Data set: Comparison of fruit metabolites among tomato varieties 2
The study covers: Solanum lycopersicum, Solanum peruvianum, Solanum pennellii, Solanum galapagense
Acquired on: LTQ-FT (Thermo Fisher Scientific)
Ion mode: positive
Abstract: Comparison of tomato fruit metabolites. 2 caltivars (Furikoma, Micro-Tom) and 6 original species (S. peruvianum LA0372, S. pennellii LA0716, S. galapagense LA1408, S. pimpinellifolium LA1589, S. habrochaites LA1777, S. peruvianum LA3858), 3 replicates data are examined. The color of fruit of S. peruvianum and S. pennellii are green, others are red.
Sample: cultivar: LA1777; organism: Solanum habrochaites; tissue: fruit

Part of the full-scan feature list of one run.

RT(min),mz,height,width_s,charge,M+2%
16.31,432.150,4.8e4,8,-,-
16.31,142.098,3.9e4,12,-,-
16.31,382.029,1.2e4,78,-,-
16.35,205.096,4.1e4,7,-,-
16.35,610.213,1.2e4,38,-,-
16.37,246.124,5.3e4,5,-,-
16.37,619.265,3.6e4,7,-,-
16.37,378.039,2.4e4,34,-,-
16.37,294.264,2.0e4,97,-,-
16.37,416.171,8.6e3,13,-,-
16.40,547.194,4.2e4,9,-,-
16.40,325.114,2.2e4,9,-,-
16.40,687.216,2.2e4,7,-,-
16.43,953.395,6.0e4,11,1,-
16.43,142.098,4.0e4,21,-,-
16.43,527.288,3.9e4,5,-,-
16.43,249.206,3.2e4,27,-,-
16.43,507.164,3.1e4,7,-,-
16.43,362.141,1.8e4,11,-,-
16.43,378.046,7.7e3,11,-,-
16.43,1101.662,5.8e3,22,-,-
16.46,982.474,2.6e4,13,2,-
16.50,432.150,5.6e4,13,-,-
16.50,381.166,3.1e4,47,-,-
16.50,445.202,1.8e4,8,-,-
16.50,309.998,1.1e4,6,-,-
16.50,1495.778,1.0e4,41,-,-
16.50,381.160,5.9e3,24,-,-
16.53,142.097,4.0e4,7,-,-
16.53,198.185,1.3e4,12,-,-
16.56,554.187,5.8e4,15,-,-
16.56,266.233,2.8e4,51,-,-
16.59,810.432,9.1e3,9,-,-
16.62,627.155,4.1e4,6,-,-
16.62,276.217,3.9e4,6,-,-
16.62,375.938,5.2e3,15,-,-
16.64,484.181,3.7e4,9,-,-
16.66,441.322,4.8e4,8,-,-
16.66,811.918,3.4e4,28,-,-
16.66,455.347,2.5e4,8,-,-
16.66,235.174,7.8e3,26,-,-
16.69,634.296,2.8e4,8,-,-
16.69,413.300,1.9e4,6,-,-
16.69,818.913,1.4e4,24,-,-
16.72,381.036,1.5e4,28,-,-
16.72,810.882,1.1e4,21,-,-
16.72,239.212,9.8e3,22,-,-
16.75,379.039,4.9e4,47,-,-
16.75,540.946,3.3e4,20,-,-
16.75,810.397,3.1e4,32,-,-
16.75,609.239,2.5e4,7,-,-
16.75,391.284,8.3e3,22,-,-
16.77,328.139,1.1e4,11,-,-
16.81,469.354,1.7e4,12,-,-
16.81,204.086,1.5e4,7,-,-
16.81,343.102,1.3e4,7,-,-
16.84,610.273,2.2e4,32,-,-
16.84,810.433,1.1e4,13,2,-
16.84,1103.702,8.6e3,15,-,-
16.87,204.087,4.7e4,8,-,-
16.87,429.212,2.9e4,11,-,-
16.90,325.149,6.1e4,8,-,-
16.90,325.112,1.0e4,14,-,-
16.93,810.447,5.1e3,17,-,-
16.96,669.226,4.1e4,8,-,-
16.96,982.977,2.7e4,16,-,-
17.00,536.148,1.8e4,12,-,-
17.00,362.149,8.7e3,10,-,-
17.03,953.395,4.6e4,12,1,-
17.03,345.115,4.4e4,10,-,-
17.03,713.189,3.8e4,10,-,-
17.03,507.164,2.7e4,8,-,-
17.03,1034.314,1.4e4,8,-,-
17.07,233.063,1.6e4,10,-,-
17.07,239.212,1.6e4,58,-,-
17.07,440.064,1.3e4,10,-,-
17.07,195.088,1.2e4,59,-,-
17.07,143.118,1.2e4,18,-,-
17.10,983.478,1.6e4,12,-,-
17.10,810.379,1.1e4,14,-,-
17.13,474.260,6.0e4,8,-,-
17.13,547.145,5.3e4,8,-,-
17.16,236.184,4.9e4,22,-,-
17.16,381.036,1.7e4,24,-,-
17.16,519.171,1.6e4,12,-,-
17.20,249.206,3.1e4,41,-,-
17.20,703.246,2.1e4,10,-,-
17.20,1103.704,1.1e4,31,-,-
17.24,142.098,5.5e4,47,-,-
17.24,325.113,4.1e4,12,-,-
17.24,683.241,2.8e4,6,-,-
17.24,718.250,1.6e4,8,-,-
17.24,967.385,1.3e4,8,-,-
17.27,664.345,6.4e4,6,-,-
17.27,376.157,3.9e4,11,-,-
17.27,989.480,3.5e4,11,2,-
17.27,378.040,2.7e4,12,-,-
17.27,759.231,2.4e4,8,-,-
17.27,755.219,2.1e4,8,-,-
17.27,359.131,2.1e4,11,-,-
17.27,1118.724,2.0e4,38,1,-
17.27,447.109,1.3e4,11,-,-
17.27,252.217,9.9e3,78,-,-
17.34,549.255,3.3e4,11,-,-
17.34,266.233,2.3e4,30,-,-
17.34,198.185,1.6e4,37,-,-
17.34,143.118,1.3e4,25,-,-
17.34,377.038,8.8e3,54,-,-
17.41,518.250,3.5e4,8,-,-
17.41,811.919,2.4e4,36,-,-
17.41,810.884,9.6e3,20,-,-
17.41,543.282,7.2e3,19,-,-
17.44,610.177,6.0e4,7,-,-
17.44,379.039,5.6e4,31,1,-
17.44,236.184,4.9e4,36,-,-
17.44,810.900,2.5e4,42,-,-
17.47,377.042,5.3e4,82,-,-
17.47,391.284,1.1e4,23,-,-
17.50,266.233,2.1e4,11,-,-
17.50,935.380,1.7e4,7,-,-
17.50,345.118,1.4e4,7,-,-
17.50,525.271,8.4e3,15,-,-
17.52,534.281,3.0e4,7,-,-
17.52,609.311,5.7e3,17,-,-
17.52,470.358,5.5e3,15,-,-
17.55,142.098,4.9e4,15,-,-
17.59,447.222,2.7e4,8,-,-
17.59,308.001,1.2e4,29,-,-
17.62,472.245,2.7e4,13,-,-
17.62,356.105,2.1e4,8,-,-
17.62,469.239,1.4e4,10,-,-
17.62,540.939,1.1e4,26,-,-
17.62,235.175,5.5e3,63,-,-
17.68,379.039,5.5e4,15,-,-
17.68,143.118,1.2e4,21,-,-
17.68,554.179,1.2e4,17,-,-
17.68,406.164,9.5e3,7,-,-
17.68,199.029,7.0e3,14,-,-
17.71,142.098,4.8e4,17,-,-
17.71,540.612,4.0e4,28,3,-
17.71,810.397,3.1e4,30,-,-
17.71,810.435,1.3e4,53,-,-
17.74,685.199,1.6e4,7,-,-
17.74,540.604,1.1e4,7,-,-
17.74,235.170,8.7e3,36,-,-
17.80,217.155,4.4e4,5,-,-
17.80,249.206,3.1e4,25,-,-
17.80,402.576,1.4e4,10,-,-
17.83,987.467,2.8e4,13,2,-
17.83,559.111,1.7e4,6,-,-
17.86,1063.298,4.9e4,6,-,-
17.86,731.181,2.2e4,8,-,-
17.86,728.175,2.2e4,6,-,-
17.86,551.125,2.2e4,8,-,-
17.86,258.568,1.7e4,13,-,-
17.86,309.998,1.3e4,73,-,-
17.86,308.001,1.2e4,13,-,-
17.86,235.184,8.8e3,24,-,-
17.86,963.354,8.8e3,15,-,-
17.88,963.381,5.8e4,13,1,-
17.88,504.264,5.1e4,6,1,-
17.88,377.047,7.1e3,20,-,-
17.91,394.590,2.0e4,10,-,-
17.91,391.285,1.1e4,83,-,-
17.93,142.098,4.4e4,18,-,-
17.93,195.088,1.3e4,11,-,-
17.96,267.099,3.0e4,7,-,-
17.96,249.206,2.7e4,9,-,-
17.96,374.143,2.3e4,9,-,-
17.96,294.264,1.5e4,10,-,-
17.96,811.438,4.7e3,12,-,-
17.99,198.185,1.5e4,45,-,-
17.99,818.915,1.0e4,40,-,-
18.02,730.256,4.1e4,5,-,-
18.02,357.118,2.4e4,9,-,-
18.02,988.471,2.3e4,9,2,-
18.02,1119.728,1.5e4,9,-,-
18.02,610.307,9.5e3,16,-,-
18.05,431.228,6.3e4,15,1,-
18.05,377.042,5.5e4,34,-,-
18.05,142.098,5.2e4,9,-,-
18.05,379.039,4.7e4,12,-,-
18.05,593.281,3.9e4,7,-,-
18.05,492.187,3.0e4,7,-,-
18.05,965.394,3.0e4,7,-,-
18.05,447.144,1.3e4,9,-,-
18.05,431.223,9.0e3,12,-,-
18.08,253.120,3.0e4,6,-,-
18.08,568.203,1.6e4,14,-,-
18.08,143.118,1.3e4,14,-,-
18.08,540.604,7.0e3,21,-,-
18.11,142.097,4.2e4,8,-,-
18.11,327.108,3.0e4,6,-,-
18.11,610.274,2.2e4,20,-,-
18.11,415.118,2.0e4,12,-,-
18.14,379.039,5.5e4,26,-,-
18.14,810.398,3.2e4,42,-,-
18.14,294.264,1.8e4,19,-,-
18.14,324.207,1.2e4,33,-,-
18.18,142.098,5.4e4,40,-,-
18.18,381.166,9.4e3,17,-,-
18.21,249.206,2.8e4,40,-,-
18.21,469.354,2.3e4,35,-,-
18.25,199.029,9.4e3,19,-,-
18.28,464.213,5.5e4,8,-,-
18.28,357.118,3.1e4,10,-,-
18.28,143.118,1.0e4,16,-,-
18.31,502.255,4.4e4,12,-,-
18.31,266.233,2.9e4,56,-,-
18.31,610.273,2.4e4,12,-,-
18.31,790.198,2.0e4,34,-,-
18.31,381.036,1.8e4,94,-,-
18.31,195.088,1.1e4,30,-,-
18.34,617.235,1.9e4,8,-,-
18.34,540.604,7.2e3,14,3,-
18.38,472.245,4.2e4,6,-,-
18.38,591.266,4.0e4,8,-,-
18.38,486.260,1.7e4,10,-,-
18.38,470.357,5.6e3,16,-,-
18.41,143.118,1.2e4,20,-,-
18.44,142.098,4.3e4,12,-,-
18.44,707.182,3.8e4,16,-,-
18.44,382.029,1.2e4,50,-,-
18.48,535.145,3.1e4,10,-,-
18.48,308.001,1.3e4,60,-,-
18.48,609.300,1.1e4,40,-,-
18.48,447.223,7.5e3,10,-,-
18.51,377.042,5.5e4,18,-,-
18.51,610.274,2.4e4,33,-,-
18.51,462.161,2.0e4,10,-,-
18.51,236.114,6.3e3,12,-,-
18.58,487.167,4.0e4,8,-,-
18.58,374.143,3.2e4,8,-,-
18.61,388.203,2.6e4,12,-,-
18.61,689.319,1.9e4,20,-,-
18.61,1495.767,1.0e4,24,-,-
18.64,730.258,4.2e4,8,-,-
18.64,373.111,4.0e4,12,-,-
18.64,519.172,3.9e4,8,-,-
18.64,743.314,2.1e4,10,-,-
18.64,357.115,2.1e4,8,-,-
18.64,325.113,1.4e4,16,-,-
18.68,236.184,4.7e4,37,-,-
18.68,965.395,1.9e4,15,-,-
18.68,404.229,1.4e4,12,-,-
18.71,377.042,5.7e4,25,-,-
18.71,988.471,1.6e4,17,2,-
18.71,224.186,1.4e4,72,-,-
18.74,499.256,2.5e4,8,-,-
18.74,593.281,1.9e4,8,-,-
18.77,142.098,6.4e4,23,-,-
18.77,532.222,2.9e4,11,-,-
18.77,195.088,1.2e4,13,-,-
18.77,1123.680,1.1e4,58,-,-
18.77,610.179,1.1e4,9,-,-
18.80,432.145,2.0e4,8,-,-
18.83,370.186,5.4e4,8,-,-
18.90,689.319,2.0e4,6,-,-
18.90,198.185,1.5e4,41,-,-
18.90,380.042,7.2e3,15,-,-
18.93,385.114,5.9e4,8,-,-
18.93,1118.726,2.1e4,64,-,-
18.93,818.413,1.6e4,84,2,-
18.93,324.207,8.8e3,19,-,-
18.96,418.280,4.0e4,5,-,-
18.99,503.217,2.4e4,9,-,-
18.99,367.197,1.9e4,7,-,-
18.99,627.113,1.6e4,13,-,-
19.02,142.098,6.6e4,29,-,-
19.08,440.219,2.6e4,8,-,-
19.11,426.086,4.1e4,6,-,-
19.11,547.145,1.8e4,10,-,-
19.11,207.159,1.3e4,73,-,-
19.11,143.118,1.1e4,34,-,-
19.15,933.266,3.8e4,10,-,-
19.15,415.124,2.0e4,14,-,-
19.15,224.186,1.6e4,19,-,-
19.15,439.254,1.4e4,13,-,-
19.18,377.042,5.4e4,39,1,88
19.18,236.184,4.8e4,21,-,-
19.18,1119.728,1.5e4,24,-,-
19.22,266.233,3.1e4,59,-,-
19.22,324.207,9.3e3,24,-,-
19.25,429.212,2.8e4,12,-,-
19.28,484.182,4.7e4,11,-,-
19.28,540.947,3.9e4,64,-,-
19.28,527.166,3.7e4,9,-,-
19.28,249.206,3.0e4,56,-,-
19.31,515.203,6.1e4,5,-,-
19.31,557.281,3.5e4,13,-,-
19.31,239.212,1.3e4,56,-,-
19.34,367.196,5.1e4,7,-,-
19.34,612.182,4.5e4,7,-,-
19.34,304.248,3.2e4,11,-,-
19.34,208.060,1.7e4,5,-,-
19.34,143.118,1.3e4,16,-,-
19.34,810.936,1.2e4,129,-,-
19.37,644.812,1.9e4,11,-,-
19.37,382.029,1.2e4,14,-,-
19.37,1101.662,7.9e3,30,-,-
19.40,357.118,2.5e4,7,-,-
19.40,593.280,1.5e4,11,-,-
19.43,479.203,3.2e4,9,-,-
19.43,224.186,1.4e4,30,-,-
19.43,207.159,1.2e4,49,-,-
19.46,723.361,3.5e4,13,1,-
19.46,485.130,3.3e4,60,-,-
19.46,543.217,2.0e4,5,-,-
19.49,379.039,5.3e4,20,-,-
19.49,445.129,4.1e4,9,-,-
19.49,811.401,1.3e4,18,-,-
19.52,198.185,1.8e4,41,-,-
19.55,652.408,6.3e4,7,-,-
19.55,554.781,4.5e4,7,-,-
19.55,823.327,4.0e4,7,-,-
19.55,249.206,2.9e4,30,-,-
19.55,236.114,5.9e3,22,-,-
19.61,540.613,4.9e4,39,-,-
19.64,450.140,2.8e4,9,-,-
19.64,325.112,2.7e4,20,-,-
19.67,339.106,3.0e4,8,-,-
19.67,533.251,2.7e4,8,-,-
19.67,1121.038,1.4e4,12,-,-
19.70,295.103,2.8e4,10,-,-
19.70,547.145,2.7e4,10,-,-
19.70,1229.520,2.2e4,8,-,-
19.77,456.182,2.3e4,8,-,-
19.77,380.028,2.2e4,213,-,-
19.80,593.281,6.4e4,8,-,-
19.80,534.776,5.7e4,8,-,-
19.80,611.150,4.1e4,8,-,-
19.80,309.155,2.6e4,10,-,-
19.80,612.400,2.5e4,6,-,-
19.80,408.130,2.1e4,8,-,-
19.80,1495.775,1.2e4,21,-,-
19.80,382.030,1.1e4,34,-,-
19.83,727.193,1.6e4,8,-,-
19.83,810.448,6.0e3,15,-,-
19.87,448.125,4.1e4,12,-,-
19.87,324.207,1.0e4,19,-,-
19.87,235.175,5.0e3,17,-,-
19.90,142.098,5.3e4,8,-,-
19.90,594.402,5.2e4,14,-,-
19.90,236.184,4.6e4,17,-,-
19.90,429.212,4.4e4,10,-,-
19.90,381.036,1.6e4,16,-,-
19.90,467.118,1.2e4,12,-,-
19.90,594.391,8.7e3,8,-,-
19.93,377.042,5.5e4,29,-,-
19.93,239.212,1.2e4,25,-,-
19.93,540.939,9.7e3,14,-,-
19.96,599.198,3.4e4,8,-,-
19.96,412.197,2.9e4,8,-,-
19.96,591.266,2.4e4,9,-,-
19.96,502.292,1.6e4,10,-,-
20.00,597.135,4.6e4,7,-,-
20.00,308.113,3.1e4,11,-,-
20.00,199.029,8.9e3,13,-,-
20.03,467.119,1.0e4,15,-,-
20.03,611.276,7.1e3,13,-,-
20.06,532.213,3.4e4,7,-,-
20.06,504.273,1.5e4,7,-,-
20.06,207.159,1.3e4,7,-,-
20.09,575.261,1.8e4,7,-,-
20.09,534.238,1.6e4,17,-,-
20.09,236.114,6.7e3,13,-,-
20.12,413.218,6.1e4,9,1,-
20.12,233.154,5.0e4,11,-,-
20.12,487.167,2.8e4,7,-,-
20.12,448.249,1.8e4,8,-,-
20.15,269.175,6.1e4,6,-,-
20.15,525.770,3.1e4,8,-,-
20.15,457.157,2.4e4,8,-,-
20.15,534.293,2.3e4,9,-,-
20.15,252.168,1.8e4,12,-,-
20.15,1026.032,1.6e4,8,-,-
20.18,249.149,2.4e4,7,-,-
20.18,446.182,1.6e4,7,-,-
20.21,429.213,4.3e4,16,-,-
20.21,533.251,3.0e4,6,-,-
20.24,381.036,1.8e4,23,-,-
20.24,450.118,1.3e4,12,-,-
20.27,379.039,5.3e4,52,-,-
20.29,540.604,1.2e4,9,-,-
20.29,1139.659,1.0e4,16,-,-
20.32,333.191,1.2e4,10,-,-
20.32,207.159,1.0e4,19,-,-
20.35,737.324,4.3e4,18,1,-
20.35,592.385,2.3e4,7,-,-
20.35,467.118,1.0e4,7,-,-
20.38,476.185,2.5e4,7,-,-
20.41,1118.726,2.6e4,70,-,-
20.41,1048.535,2.6e4,16,-,-
20.41,503.184,2.6e4,6,-,-
20.44,377.042,5.7e4,19,-,-
20.44,810.936,1.0e4,49,-,-
20.47,236.184,4.9e4,21,-,-
20.47,309.998,1.5e4,31,-,-
20.50,517.184,2.6e4,11,-,-
20.50,239.212,1.5e4,64,-,-
